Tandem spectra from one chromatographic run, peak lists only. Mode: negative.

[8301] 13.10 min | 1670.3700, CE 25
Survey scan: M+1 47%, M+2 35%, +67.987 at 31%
# m/z | Intensity (%)
78.9582 | 11.8
168.0422 | 13.5
254.9326 | 3.1
270.4253 | 3.0
281.2489 | 3.2
797.6570 | 10.0
798.6620 | 6.8
799.6724 | 100.0
800.6772 | 95.9
801.6709 | 3.1
808.6646 | 4.0
1534.2083 | 3.2
1655.6804 | 3.5

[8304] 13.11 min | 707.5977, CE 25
# m/z | Intensity (%)
105.5479 | 9.0
112.9848 | 100.0
119.6254 | 7.8
165.1502 | 8.6
179.5585 | 8.2

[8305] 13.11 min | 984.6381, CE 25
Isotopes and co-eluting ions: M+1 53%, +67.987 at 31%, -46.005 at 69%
# m/z | Intensity (%)
89.0236 | 23.5
101.0236 | 12.4
113.0243 | 9.4
119.0337 | 7.0
146.9608 | 34.3
174.9559 | 100.0
179.0565 | 8.8
217.7904 | 5.5
238.9873 | 5.4
366.7250 | 5.5
534.3135 | 5.8
562.3926 | 6.1
841.3676 | 6.2

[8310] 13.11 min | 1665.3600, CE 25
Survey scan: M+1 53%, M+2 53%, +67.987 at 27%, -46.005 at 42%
# m/z | Intensity (%)
76.6523 | 12.0
79.1147 | 9.4
89.0239 | 32.7
101.0241 | 29.3
112.2966 | 9.5
113.0234 | 20.0
119.0345 | 23.8
127.3829 | 8.8
165.3132 | 10.5
179.0562 | 10.5
283.2132 | 10.7
303.2357 | 11.6
419.2306 | 11.6
443.4434 | 10.2
646.6166 | 52.7
647.6254 | 34.4
808.6685 | 100.0
809.6758 | 86.5
1515.7988 | 13.5
1527.3021 | 11.6

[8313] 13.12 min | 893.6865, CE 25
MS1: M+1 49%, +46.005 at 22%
# m/z | Intensity (%)
82.9534 | 47.6
84.0083 | 100.0
89.0236 | 50.6
101.0236 | 34.3
110.8744 | 23.0
115.8475 | 25.7
118.9659 | 33.0
119.0342 | 23.1
256.9929 | 24.1
276.9039 | 26.1
301.9046 | 71.6
418.4982 | 25.2
646.6172 | 55.1
808.6716 | 68.5

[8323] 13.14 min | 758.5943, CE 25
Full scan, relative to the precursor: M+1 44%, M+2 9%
# m/z | Intensity (%)
112.9849 | 100.0
281.2495 | 19.3

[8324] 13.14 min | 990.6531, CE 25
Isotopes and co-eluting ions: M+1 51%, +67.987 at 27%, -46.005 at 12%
# m/z | Intensity (%)
88.0264 | 4.5
112.9848 | 100.0
146.9605 | 19.6
174.9560 | 79.9
180.9732 | 12.8
251.2785 | 4.4
301.8986 | 6.6
673.5786 | 5.1

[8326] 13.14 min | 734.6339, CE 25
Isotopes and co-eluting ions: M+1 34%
# m/z | Intensity (%)
89.0235 | 100.0

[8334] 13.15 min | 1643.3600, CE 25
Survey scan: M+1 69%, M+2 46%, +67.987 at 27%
# m/z | Intensity (%)
78.9582 | 6.6
168.0427 | 10.2
213.5633 | 5.3
773.6628 | 15.5
797.6517 | 4.3
798.6589 | 6.7
799.6727 | 100.0

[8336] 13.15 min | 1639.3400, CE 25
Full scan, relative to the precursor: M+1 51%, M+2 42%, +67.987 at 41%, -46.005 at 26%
# m/z | Intensity (%)
89.0237 | 64.7
101.0233 | 47.1
113.0234 | 46.2
119.0344 | 63.0
148.8755 | 31.3
163.8697 | 32.5
200.3704 | 34.3
281.2487 | 67.7
303.2327 | 61.2
594.9450 | 34.2
620.6066 | 59.5
630.4686 | 38.4
640.2969 | 33.0
646.6111 | 44.8
782.6503 | 100.0
783.6520 | 60.1
808.6744 | 90.6
809.6706 | 85.6
824.6100 | 38.1
892.2247 | 42.6
1040.6517 | 39.2
1635.6752 | 37.4

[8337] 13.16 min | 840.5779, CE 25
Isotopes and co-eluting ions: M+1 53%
# m/z | Intensity (%)
253.2180 | 15.3
269.2526 | 4.2
281.2496 | 100.0
283.2645 | 11.4
309.2805 | 35.1
311.2961 | 31.2
337.3128 | 8.9
339.3263 | 5.3
371.4153 | 4.1
480.3182 | 4.2
485.8219 | 4.0
508.3431 | 4.2
772.5870 | 45.0

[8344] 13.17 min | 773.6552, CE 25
# m/z | Intensity (%)
78.9582 | 14.3
126.9044 | 4.1
140.0117 | 1.8
168.0429 | 40.0
253.2180 | 4.9
254.2207 | 2.4
281.2497 | 23.7
282.2530 | 18.0
283.2657 | 2.7
284.2682 | 2.2
309.2810 | 7.1
310.2844 | 7.5
311.2970 | 7.1
312.3000 | 6.4
337.3143 | 1.5
338.3164 | 2.0
773.6598 | 100.0

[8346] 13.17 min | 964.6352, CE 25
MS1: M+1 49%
# m/z | Intensity (%)
112.9849 | 100.0
151.8741 | 3.2
174.9556 | 16.3
180.9732 | 9.0
237.7891 | 3.0
273.2865 | 3.1
401.1548 | 3.1
460.7563 | 3.2
804.6232 | 5.4

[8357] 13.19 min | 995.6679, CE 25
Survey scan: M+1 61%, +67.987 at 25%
# m/z | Intensity (%)
112.9849 | 100.0
180.9734 | 8.7
614.9845 | 3.2
799.6710 | 8.3
924.9637 | 4.2

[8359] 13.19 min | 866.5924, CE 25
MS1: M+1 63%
# m/z | Intensity (%)
82.9532 | 12.4
90.9175 | 6.2
96.8662 | 5.5
118.9653 | 12.6
202.9865 | 10.4
213.0597 | 6.3
253.2170 | 15.2
281.2498 | 100.0
283.2637 | 19.6
297.6895 | 7.2
335.2966 | 53.3
337.3121 | 58.8
798.6010 | 70.0
866.5955 | 20.6

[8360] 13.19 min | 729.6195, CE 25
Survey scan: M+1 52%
# m/z | Intensity (%)
76.0883 | 5.9
78.9580 | 9.2
84.0085 | 39.5
253.2182 | 6.8
255.2325 | 6.4
281.2496 | 100.0
282.2530 | 62.8
309.2827 | 9.8
310.2849 | 14.2
384.3527 | 6.9
464.3145 | 12.0
490.8421 | 6.9
514.8530 | 7.0
525.4786 | 7.2
591.5325 | 6.2
644.5991 | 8.9

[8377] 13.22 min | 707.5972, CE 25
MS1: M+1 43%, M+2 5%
# m/z | Intensity (%)
75.8864 | 68.0
87.0079 | 100.0
121.0840 | 80.3
573.0460 | 79.2
601.3062 | 77.7
668.2159 | 84.3

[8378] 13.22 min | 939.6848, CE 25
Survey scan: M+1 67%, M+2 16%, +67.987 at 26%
# m/z | Intensity (%)
112.9849 | 100.0
305.2489 | 6.6
306.2527 | 4.5
811.6754 | 10.0
879.6749 | 5.0

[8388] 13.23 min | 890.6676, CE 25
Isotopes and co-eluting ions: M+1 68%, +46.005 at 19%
# m/z | Intensity (%)
104.0024 | 4.0
259.9907 | 3.4
283.2433 | 37.6
301.9060 | 6.5
303.2330 | 26.4
327.2341 | 100.0
327.2767 | 6.7
339.3290 | 8.1
371.0773 | 3.9
502.4089 | 8.7
520.4154 | 3.9
641.6556 | 3.3
686.5009 | 3.5
822.6075 | 8.2
830.6431 | 29.9
839.3451 | 4.0

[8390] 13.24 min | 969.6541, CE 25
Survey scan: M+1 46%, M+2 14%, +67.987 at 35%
# m/z | Intensity (%)
112.9849 | 100.0
180.9730 | 11.0
340.9778 | 3.9
773.6588 | 9.8
933.3918 | 4.8

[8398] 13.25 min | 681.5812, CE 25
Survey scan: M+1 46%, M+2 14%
# m/z | Intensity (%)
86.3556 | 100.0
404.8386 | 83.7

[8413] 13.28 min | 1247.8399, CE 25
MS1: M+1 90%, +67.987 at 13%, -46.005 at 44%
# m/z | Intensity (%)
89.0236 | 43.9
89.9842 | 18.6
101.0236 | 53.3
119.0344 | 24.8
179.0564 | 24.4
368.1031 | 20.7
998.7453 | 28.7
1027.2603 | 20.6
1201.8293 | 100.0

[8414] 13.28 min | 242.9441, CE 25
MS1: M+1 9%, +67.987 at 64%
# m/z | Intensity (%)
146.9608 | 24.4
174.9559 | 100.0

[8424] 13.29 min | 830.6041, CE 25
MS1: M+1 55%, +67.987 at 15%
# m/z | Intensity (%)
89.0234 | 7.7
92.8683 | 3.1
93.9945 | 3.3
101.0237 | 8.9
101.9009 | 3.5
171.2044 | 3.1
196.0383 | 3.9
229.1970 | 10.7
281.2146 | 5.0
281.2496 | 95.3
283.2436 | 46.2
289.8525 | 3.4
307.2615 | 3.2
327.2343 | 100.0
327.2770 | 6.8
463.2949 | 3.7
502.3694 | 8.0
520.3780 | 25.1
622.6108 | 9.3
770.5752 | 23.3
784.6636 | 9.1
830.6157 | 30.2

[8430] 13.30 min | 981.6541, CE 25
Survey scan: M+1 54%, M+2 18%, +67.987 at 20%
# m/z | Intensity (%)
112.9849 | 100.0
180.9727 | 12.1
785.6573 | 8.0

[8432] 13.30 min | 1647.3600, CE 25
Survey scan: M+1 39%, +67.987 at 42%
# m/z | Intensity (%)
78.9582 | 10.7
168.0427 | 12.7
785.6569 | 100.0
786.6609 | 96.4
787.6640 | 4.7

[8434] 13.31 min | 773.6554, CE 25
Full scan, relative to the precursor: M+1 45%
# m/z | Intensity (%)
78.9581 | 15.1
125.9966 | 1.5
126.9041 | 1.3
127.9882 | 1.5
136.9714 | 1.5
140.0115 | 1.7
168.0428 | 42.4
253.2176 | 8.2
254.2229 | 5.2
281.2493 | 11.0
282.2519 | 6.4
283.2656 | 3.1
284.2684 | 3.6
309.2817 | 6.0
310.2855 | 6.0
311.2973 | 1.8
339.3266 | 2.4
340.3332 | 1.9
652.8545 | 1.6
773.6588 | 100.0

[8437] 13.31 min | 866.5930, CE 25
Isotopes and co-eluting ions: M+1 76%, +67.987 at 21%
# m/z | Intensity (%)
91.8860 | 6.3
137.1755 | 6.3
140.0117 | 8.4
146.8797 | 5.5
267.2324 | 7.6
279.2322 | 8.7
281.2491 | 25.0
283.2651 | 44.4
335.2973 | 100.0
337.3108 | 8.1
349.3101 | 6.1
624.5772 | 6.5
798.6080 | 44.5

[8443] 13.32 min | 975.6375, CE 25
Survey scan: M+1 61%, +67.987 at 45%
# m/z | Intensity (%)
146.9608 | 25.9
174.9558 | 100.0

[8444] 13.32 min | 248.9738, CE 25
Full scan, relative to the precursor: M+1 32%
# m/z | Intensity (%)
112.9848 | 16.1
172.0465 | 0.5
180.9112 | 0.8
248.9739 | 100.0

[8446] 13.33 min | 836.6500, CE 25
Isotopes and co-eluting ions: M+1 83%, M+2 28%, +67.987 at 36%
# m/z | Intensity (%)
78.9582 | 7.7
168.0423 | 14.5
281.2511 | 6.1
291.2357 | 4.6
301.9449 | 4.9
303.2348 | 6.0
304.2380 | 3.5
305.2491 | 4.1
309.2811 | 4.3
321.2808 | 41.0
331.2657 | 5.2
335.2977 | 22.8
363.3304 | 11.2
548.3868 | 3.3
587.8029 | 3.1
768.5901 | 19.6
776.6695 | 5.9
786.6609 | 100.0
836.6442 | 5.0

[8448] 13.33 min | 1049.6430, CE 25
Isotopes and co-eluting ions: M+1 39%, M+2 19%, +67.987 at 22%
# m/z | Intensity (%)
112.9849 | 100.0
180.9732 | 10.1
248.9611 | 8.8
504.0582 | 3.1

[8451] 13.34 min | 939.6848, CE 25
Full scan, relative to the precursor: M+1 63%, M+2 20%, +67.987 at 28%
# m/z | Intensity (%)
112.9849 | 100.0
305.2513 | 8.3
306.2541 | 5.3
811.6736 | 7.3

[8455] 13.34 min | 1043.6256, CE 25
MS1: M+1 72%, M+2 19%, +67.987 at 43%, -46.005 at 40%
# m/z | Intensity (%)
146.9606 | 9.0
174.9559 | 100.0
242.9446 | 13.3
301.9494 | 4.6

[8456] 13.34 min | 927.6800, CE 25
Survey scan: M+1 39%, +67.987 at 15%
# m/z | Intensity (%)
79.9911 | 5.6
80.1112 | 5.7
112.9850 | 100.0
126.9044 | 12.9
211.1012 | 6.4
267.2330 | 10.2
281.2487 | 9.0
377.3379 | 6.4
391.3605 | 6.4
746.4189 | 7.7
785.6629 | 9.1
799.6677 | 7.0
867.6711 | 12.1

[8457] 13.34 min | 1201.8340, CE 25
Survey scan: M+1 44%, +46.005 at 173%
# m/z | Intensity (%)
89.0237 | 86.2
100.0400 | 22.2
101.0238 | 89.8
107.9243 | 19.8
113.0242 | 56.4
119.0345 | 46.0
137.0293 | 17.9
140.1550 | 20.6
143.0341 | 28.8
161.0457 | 34.9
179.0570 | 35.8
264.7977 | 22.5
301.9526 | 41.8
550.5311 | 26.0
599.4318 | 25.7
1201.8364 | 100.0

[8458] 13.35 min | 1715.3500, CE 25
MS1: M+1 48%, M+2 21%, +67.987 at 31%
# m/z | Intensity (%)
112.9849 | 100.0
168.0424 | 3.1
785.6585 | 24.5
786.6632 | 22.8
909.0574 | 3.0
1201.7690 | 3.5
1497.9541 | 3.0

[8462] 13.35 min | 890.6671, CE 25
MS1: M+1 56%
# m/z | Intensity (%)
89.0234 | 13.6
98.8903 | 6.4
252.9676 | 6.0
283.2434 | 35.4
327.2342 | 100.0
562.3854 | 7.4
786.6657 | 9.7
830.6503 | 30.6

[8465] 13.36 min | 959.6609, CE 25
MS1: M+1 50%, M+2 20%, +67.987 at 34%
# m/z | Intensity (%)
89.0236 | 33.6
101.0240 | 19.4
113.0240 | 15.2
115.9199 | 21.8
119.0342 | 7.0
130.9830 | 33.1
158.9778 | 100.0
161.0456 | 11.3
179.0562 | 11.6
301.9477 | 8.0
379.6768 | 7.7
635.6240 | 10.5

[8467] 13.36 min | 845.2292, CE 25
# m/z | Intensity (%)
78.9582 | 4.5
168.0428 | 17.4
785.6569 | 100.0

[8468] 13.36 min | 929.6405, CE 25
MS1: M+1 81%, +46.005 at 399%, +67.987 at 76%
# m/z | Intensity (%)
90.9124 | 11.8
102.9563 | 17.6
112.9853 | 28.4
124.9489 | 10.0
128.9594 | 23.4
660.0551 | 12.9
683.6545 | 12.0
738.2377 | 15.8
785.6568 | 100.0

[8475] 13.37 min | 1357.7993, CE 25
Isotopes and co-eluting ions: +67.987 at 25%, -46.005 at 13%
# m/z | Intensity (%)
90.0585 | 19.8
101.0234 | 24.1
112.9847 | 67.2
121.8334 | 20.3
153.0362 | 19.9
261.1307 | 22.4
360.9428 | 25.3
972.7300 | 23.8
1015.3376 | 23.1
1175.8164 | 100.0

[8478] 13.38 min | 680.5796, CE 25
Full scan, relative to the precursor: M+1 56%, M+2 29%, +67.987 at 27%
# m/z | Intensity (%)
80.9905 | 100.0
186.9294 | 92.4
188.1254 | 99.8

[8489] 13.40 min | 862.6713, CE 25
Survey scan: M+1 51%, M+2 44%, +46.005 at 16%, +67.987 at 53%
# m/z | Intensity (%)
90.9214 | 20.3
168.0426 | 38.0
281.2502 | 26.9
303.2346 | 88.1
304.8531 | 21.8
708.8621 | 27.3
785.6613 | 100.0
802.6797 | 55.0
812.6644 | 38.6

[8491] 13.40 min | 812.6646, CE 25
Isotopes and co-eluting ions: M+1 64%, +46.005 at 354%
# m/z | Intensity (%)
78.9581 | 8.3
89.0236 | 21.8
101.0238 | 19.3
113.0237 | 9.8
119.0343 | 10.7
161.0454 | 3.0
168.0431 | 24.9
170.0990 | 2.1
179.0558 | 5.7
280.2686 | 2.5
281.2496 | 27.2
309.2809 | 6.0
337.3131 | 14.8
363.3289 | 6.4
364.3327 | 2.7
632.6023 | 15.8
650.6163 | 7.1
744.5688 | 2.5
812.6732 | 100.0

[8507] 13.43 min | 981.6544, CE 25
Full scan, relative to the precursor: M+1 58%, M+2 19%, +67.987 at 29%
# m/z | Intensity (%)
112.9849 | 100.0
180.9727 | 10.5
785.6564 | 8.8

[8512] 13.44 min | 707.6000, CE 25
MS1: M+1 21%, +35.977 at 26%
# m/z | Intensity (%)
112.9850 | 42.9
301.9489 | 100.0
435.3684 | 46.8
569.5453 | 43.4

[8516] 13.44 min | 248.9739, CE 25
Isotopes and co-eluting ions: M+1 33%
# m/z | Intensity (%)
112.9849 | 26.8
180.9114 | 1.0
248.9739 | 100.0

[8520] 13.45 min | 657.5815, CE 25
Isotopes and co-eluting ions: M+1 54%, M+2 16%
# m/z | Intensity (%)
76.2073 | 100.0
124.1866 | 79.8
388.2111 | 95.4
619.8565 | 85.8

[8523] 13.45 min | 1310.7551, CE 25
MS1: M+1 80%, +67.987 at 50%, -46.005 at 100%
# m/z | Intensity (%)
185.7983 | 31.8
234.0916 | 36.2
379.0574 | 34.3
403.0653 | 37.6
480.8120 | 32.6
1172.7402 | 100.0

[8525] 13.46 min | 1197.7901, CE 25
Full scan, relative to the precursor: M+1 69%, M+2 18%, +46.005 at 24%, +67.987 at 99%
# m/z | Intensity (%)
105.0005 | 70.8
147.0194 | 76.8
160.9371 | 76.6
164.0271 | 78.4
217.7879 | 95.2
475.9307 | 77.8
591.1815 | 86.9
810.6615 | 90.8
857.8871 | 100.0

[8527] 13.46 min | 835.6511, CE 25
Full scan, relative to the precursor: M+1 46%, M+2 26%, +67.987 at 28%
# m/z | Intensity (%)
77.1052 | 7.5
78.9582 | 8.7
168.0428 | 22.9
301.9469 | 15.6
303.2318 | 12.7
330.2209 | 8.3
499.8171 | 8.0
635.0253 | 9.2
775.6699 | 17.7
785.6589 | 100.0

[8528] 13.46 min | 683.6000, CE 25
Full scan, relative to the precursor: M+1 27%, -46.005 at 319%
# m/z | Intensity (%)
136.0547 | 100.0
367.3671 | 79.8
368.3606 | 92.7

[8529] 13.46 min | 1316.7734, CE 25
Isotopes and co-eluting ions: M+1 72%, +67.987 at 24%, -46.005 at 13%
# m/z | Intensity (%)
88.0850 | 3.8
89.0235 | 18.3
101.0235 | 12.3
112.9849 | 100.0
113.0237 | 6.6
119.0342 | 8.0
143.0344 | 13.5
161.0449 | 18.3
179.0558 | 26.3
180.9729 | 14.1
221.0669 | 10.0
243.0494 | 7.3
361.8743 | 3.8
534.7481 | 3.9
648.6351 | 5.0
810.6890 | 8.7
1134.7899 | 45.3
1156.7667 | 11.3

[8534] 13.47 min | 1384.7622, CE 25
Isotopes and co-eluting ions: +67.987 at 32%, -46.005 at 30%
# m/z | Intensity (%)
112.9850 | 100.0
221.0669 | 11.2
424.7792 | 11.7
1134.7764 | 18.1

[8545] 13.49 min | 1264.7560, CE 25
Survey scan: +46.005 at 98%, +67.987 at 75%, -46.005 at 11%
# m/z | Intensity (%)
89.0235 | 30.0
101.0242 | 22.1
126.9050 | 39.0
128.9595 | 24.3
179.0570 | 50.4
295.3555 | 17.8
421.0676 | 22.6
552.6650 | 18.9
635.6289 | 18.8
733.8373 | 17.4
906.7971 | 18.5
1134.7841 | 50.1
1172.7271 | 100.0

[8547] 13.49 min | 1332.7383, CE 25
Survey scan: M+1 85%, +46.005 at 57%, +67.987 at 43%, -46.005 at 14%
# m/z | Intensity (%)
124.1568 | 26.2
130.0475 | 28.6
211.8191 | 25.0
217.7993 | 30.4
400.1251 | 29.8
608.5865 | 32.2
1172.7378 | 100.0

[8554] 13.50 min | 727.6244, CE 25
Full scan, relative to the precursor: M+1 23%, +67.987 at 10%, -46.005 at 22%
# m/z | Intensity (%)
281.2494 | 100.0

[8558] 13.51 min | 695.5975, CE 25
# m/z | Intensity (%)
148.9324 | 82.1
170.1085 | 73.8
217.7859 | 91.0
243.0587 | 72.4
398.3322 | 74.1
506.9619 | 96.9
573.0059 | 100.0

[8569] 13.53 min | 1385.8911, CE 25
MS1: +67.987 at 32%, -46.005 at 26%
# m/z | Intensity (%)
101.0236 | 32.0
112.9847 | 100.0
113.0235 | 33.9
139.0393 | 16.5
161.0453 | 31.1
181.7871 | 15.0
332.9367 | 16.2
1015.0854 | 18.8

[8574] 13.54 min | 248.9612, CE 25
# m/z | Intensity (%)
112.9849 | 100.0
180.9094 | 5.4
180.9725 | 3.6

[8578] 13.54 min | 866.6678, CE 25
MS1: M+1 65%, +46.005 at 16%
# m/z | Intensity (%)
259.2444 | 5.9
279.2341 | 3.4
301.9488 | 4.6
303.2340 | 100.0
502.4033 | 3.5
806.6453 | 18.3

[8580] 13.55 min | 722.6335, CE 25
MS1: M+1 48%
# m/z | Intensity (%)
89.0236 | 100.0
284.3195 | 3.0
303.2345 | 16.7
305.3173 | 3.7

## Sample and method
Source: Homo sapiens
Mass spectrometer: ABI Sciex 6600 TripleTOF
This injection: material: Cultured cells; genotype: circLARP2 knockout; strain: PLC/PRF/5 (PLC) hepatocellular carcinoma cell line; chromatography: HILIC; ACQUITY UPLC BEH Amide (100 x 2.1mm,1.7um)
Study: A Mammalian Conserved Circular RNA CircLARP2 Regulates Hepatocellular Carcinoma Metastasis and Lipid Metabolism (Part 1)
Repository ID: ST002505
